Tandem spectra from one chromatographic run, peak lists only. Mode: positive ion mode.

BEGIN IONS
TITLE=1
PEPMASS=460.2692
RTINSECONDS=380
83.0495 2
85.0266 2
91.0495 2
99.0428 3
105.0713 1
107.0844 13
108.0888 3
111.0431 3
119.0841 100
120.0883 12
129.0556 5
133.0623 3
135.0795 62
136.0828 6
147.0639 4
281.1371 3
282.1399 2
415.2133 4
416.2208 1
END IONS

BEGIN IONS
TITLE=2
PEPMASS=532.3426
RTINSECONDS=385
258.2165 1
324.1960 2
325.2063 1
338.2108 19
339.2152 5
352.2299 1
366.2443 1
532.3420 100
END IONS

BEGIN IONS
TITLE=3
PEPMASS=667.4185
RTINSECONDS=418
345.1167 2
345.2030 100
346.2066 23
347.2088 5
622.0305 19
623.0352 4
624.0373 1
END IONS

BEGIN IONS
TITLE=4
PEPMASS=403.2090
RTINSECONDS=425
131.0495 5
133.0635 73
134.0643 8
137.0586 95
138.0613 11
159.0432 4
163.0753 30
164.0788 6
165.0871 4
177.0870 7
261.1838 18
283.1700 7
343.1855 16
344.1915 5
385.3168 12
401.2878 8
403.2104 100
END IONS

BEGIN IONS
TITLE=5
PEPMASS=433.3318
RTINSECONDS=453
107.0830 2
125.0961 2
133.1026 3
145.0981 5
147.1169 8
149.1359 2
157.1009 2
159.1201 2
161.1350 2
171.1137 3
173.1328 6
175.1140 2
211.1522 2
253.1947 44
254.1980 10
271.2055 100
272.2057 20
273.2123 2
283.2420 2
289.2153 7
290.2158 2
433.3289 4
END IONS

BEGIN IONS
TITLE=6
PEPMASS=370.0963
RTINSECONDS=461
70.0660 3
104.9817 4
110.0608 2
111.0409 2
113.0400 2
135.0811 2
138.0535 2
139.0564 7
150.0535 2
151.0570 5
162.0652 3
163.0739 8
164.0714 9
164.1068 11
165.1105 2
167.0521 12
168.0567 3
171.0334 2
176.0741 1
178.0850 4
184.0442 2
191.0940 6
192.1008 100
193.1050 12
195.0464 10
196.0519 2
199.0235 6
204.1003 3
227.0148 2
231.1238 2
232.1314 17
233.1352 3
236.0736 4
264.1048 10
329.0553 2
370.0965 2
END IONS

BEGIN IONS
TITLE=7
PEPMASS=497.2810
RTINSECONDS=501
331.2141 5
441.2193 19
442.2128 7
497.2798 100
END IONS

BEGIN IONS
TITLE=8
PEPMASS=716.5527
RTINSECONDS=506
89.0609 11
133.0841 24
134.0919 3
177.1103 19
221.1398 4
265.1600 4
337.1033 100
338.1075 18
365.0969 6
503.3075 14
504.3084 9
716.5517 12
END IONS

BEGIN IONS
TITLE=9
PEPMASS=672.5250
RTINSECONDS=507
89.0591 38
131.0685 7
133.0842 100
177.1104 38
265.1656 10
338.1077 8
415.2539 8
459.2811 71
460.2789 15
672.5349 15
END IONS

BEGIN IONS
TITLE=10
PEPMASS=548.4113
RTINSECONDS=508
137.0571 7
313.1999 5
353.2625 5
545.4011 12
546.2839 9
546.4894 8
548.4108 100
END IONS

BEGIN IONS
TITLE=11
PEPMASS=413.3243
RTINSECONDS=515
319.1934 9
337.2063 42
338.2093 5
355.2192 4
410.4691 18
411.4777 7
413.3241 100
END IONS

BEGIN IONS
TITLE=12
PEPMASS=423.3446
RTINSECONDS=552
185.0394 8
203.0522 20
242.2812 5
365.1057 26
366.1093 6
423.3450 100
END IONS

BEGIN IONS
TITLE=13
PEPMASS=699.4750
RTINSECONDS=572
117.0900 5
365.1034 22
366.1098 10
447.3028 5
699.4786 100
END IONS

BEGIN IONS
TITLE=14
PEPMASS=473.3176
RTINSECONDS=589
132.1010 5
173.0371 4
249.0663 17
250.0708 4
305.1300 56
306.1340 11
307.1459 4
361.1929 100
362.1943 19
363.1938 5
417.2558 18
418.2545 6
473.3234 4
END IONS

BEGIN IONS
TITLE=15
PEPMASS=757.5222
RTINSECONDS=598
184.0730 5
186.1221 4
365.1054 15
366.1116 6
371.2418 4
505.3266 5
563.3771 5
621.4357 4
755.4393 4
757.5153 100
END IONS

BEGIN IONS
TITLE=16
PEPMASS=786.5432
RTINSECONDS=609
117.0892 3
157.1056 3
184.0724 9
186.1232 4
365.1045 15
389.2533 5
447.2935 3
505.3375 3
679.4748 3
786.5397 100
END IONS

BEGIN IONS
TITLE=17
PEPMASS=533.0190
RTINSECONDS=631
185.0414 12
203.0513 30
204.0598 2
336.7997 3
365.1053 100
366.1066 15
367.1058 4
381.7972 5
531.3851 3
END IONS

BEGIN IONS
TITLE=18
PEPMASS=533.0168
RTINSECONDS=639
185.0407 10
203.0531 29
336.7992 3
365.1049 100
366.1100 11
367.1089 2
381.7878 3
426.7938 2
END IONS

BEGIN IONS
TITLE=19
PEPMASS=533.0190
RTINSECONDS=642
185.0403 16
203.0503 35
204.0610 4
221.0625 2
282.2792 4
334.8030 2
336.8002 4
365.1040 100
366.1068 13
367.1094 5
381.8000 4
426.7935 2
531.3871 4
END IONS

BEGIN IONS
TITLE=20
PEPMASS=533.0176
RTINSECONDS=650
185.0421 11
203.0526 24
204.0520 3
205.0555 2
282.2795 3
318.7915 2
365.0434 5
365.1048 100
366.1081 15
367.1067 4
381.7988 2
426.8000 2
469.8045 2
531.3907 2
END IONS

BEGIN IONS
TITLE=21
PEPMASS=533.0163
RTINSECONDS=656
185.0403 14
203.0521 26
204.0528 3
282.2790 2
365.1049 100
366.1077 12
367.1109 4
381.7990 2
426.7979 3
531.3951 3
END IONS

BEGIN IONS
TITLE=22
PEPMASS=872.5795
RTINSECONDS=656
99.0816 3
157.1230 2
185.0405 3
190.9029 4
200.1253 4
203.0521 6
203.1246 3
365.1060 100
366.1097 16
367.1096 3
417.2491 3
475.2891 4
533.3280 6
591.3749 4
649.4166 3
650.4197 2
707.4609 3
766.5078 2
823.5424 2
850.0723 2
870.0898 2
870.6030 3
872.5768 92
END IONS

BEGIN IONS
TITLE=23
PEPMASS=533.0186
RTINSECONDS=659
185.0410 10
203.0516 24
282.2853 1
318.7884 2
336.8036 3
363.7921 2
365.0055 1
365.1049 100
366.1104 15
367.1084 2
381.8047 2
426.7959 2
END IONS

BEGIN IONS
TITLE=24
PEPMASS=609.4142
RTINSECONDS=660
365.1032 18
366.1117 7
409.2675 8
609.4135 100
END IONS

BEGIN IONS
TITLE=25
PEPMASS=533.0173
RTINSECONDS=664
185.0419 14
186.0443 2
203.0520 29
204.0567 3
336.8068 2
363.7930 2
365.1056 100
366.1104 14
367.1126 4
381.8029 3
426.7916 1
531.3902 2
END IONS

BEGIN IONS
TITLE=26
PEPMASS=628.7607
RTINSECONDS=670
190.9012 10
203.0516 10
365.1010 44
366.1080 17
389.2489 9
447.2896 8
628.7609 100
END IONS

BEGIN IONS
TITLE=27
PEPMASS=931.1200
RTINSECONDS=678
157.1182 2
200.1226 2
365.1053 39
366.0993 2
366.1272 2
367.1068 2
417.2412 5
475.2587 2
476.2889 3
533.3276 3
591.3696 4
649.4125 2
707.4568 5
765.4860 4
766.5196 2
823.5469 3
929.1456 2
931.1182 100
END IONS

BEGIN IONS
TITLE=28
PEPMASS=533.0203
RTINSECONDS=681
176.0693 2
185.0419 11
203.0504 24
318.7901 2
365.1040 100
366.1082 20
367.1104 2
381.7970 2
426.8137 2
531.3928 2
531.4834 3
END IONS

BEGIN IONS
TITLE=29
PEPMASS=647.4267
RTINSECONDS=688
203.0525 23
337.1047 70
365.1060 100
366.1089 14
380.2436 14
389.2506 9
438.2805 8
467.3035 13
467.8099 10
533.3282 8
621.4182 13
633.0884 9
647.4238 93
END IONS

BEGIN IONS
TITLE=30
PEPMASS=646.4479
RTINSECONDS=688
157.1222 10
203.0558 10
337.1055 53
365.1057 100
366.1095 15
380.2529 9
389.2529 10
409.2683 9
417.2544 9
438.2883 10
448.3003 9
467.3080 10
475.2827 17
496.3251 14
496.8410 14
554.3674 9
621.4253 11
632.4218 11
END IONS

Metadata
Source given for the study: food fermentation metagenome
Instrument: maXis
Preparation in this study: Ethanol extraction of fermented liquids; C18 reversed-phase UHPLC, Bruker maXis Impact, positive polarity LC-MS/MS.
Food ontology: plant
Setting: food
Material: Teriyaki_sauce
Method: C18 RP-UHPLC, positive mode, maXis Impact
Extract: ethanol
Study: GFOP - Food - Plate3 fermentedLQ
